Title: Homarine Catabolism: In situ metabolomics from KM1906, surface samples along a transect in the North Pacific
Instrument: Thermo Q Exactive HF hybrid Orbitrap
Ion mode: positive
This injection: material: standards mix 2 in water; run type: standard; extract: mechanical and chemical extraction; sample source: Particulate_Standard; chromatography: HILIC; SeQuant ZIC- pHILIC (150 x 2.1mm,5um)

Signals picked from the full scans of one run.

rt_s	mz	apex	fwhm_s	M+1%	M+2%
403	263.111	2.4e5	14	-	-
404	330.060	5.3e6	33	-	-
407	113.048	2.7e5	4	-	-
407	422.111	2.5e5	23	-	-
408	420.184	2.3e5	26	23	-
410	83.061	1.2e6	351	-	-
410	340.155	6.0e5	17	-	-
411	170.970	3.1e5	25	-	-
411	100.076	2.7e5	106	-	-
412	128.070	1.8e6	17	-	-
412	88.076	6.5e5	28	-	-
413	118.087	9.2e5	220	-	-
413	377.053	5.3e5	23	-	-
413	87.092	2.2e5	124	-	-
414	85.051	4.5e5	21	-	-
415	127.073	7.8e7	23	3	-
415	238.116	1.5e6	16	7	-
415	96.081	3.3e5	93	-	-
416	113.048	7.2e5	10	-	-
416	115.123	2.5e5	203	-	-
419	225.207	1.7e5	102	-	-
419	95.024	7.4e5	13	-	-
420	94.040	3.8e5	19	-	-
420	224.091	2.1e5	18	-	-
422	112.051	7.3e7	24	4	-
422	223.094	8.6e6	19	9	-
427	134.033	4.8e5	23	-	-
428	427.144	1.8e5	19	-	-
430	158.154	1.8e5	172	-	-
431	405.162	2.8e5	32	-	-
432	116.107	2.2e5	160	-	-
432	308.134	1.8e5	23	-	-
433	88.076	6.0e5	9	-	-
436	336.165	2.3e5	24	14	-
437	313.089	1.8e5	19	-	-
437	610.215	1.6e5	15	-	-
438	179.005	5.9e7	22	5	-
438	316.100	4.0e6	24	-	-
438	111.092	4.0e5	43	-	-
438	96.045	2.0e5	30	-	-
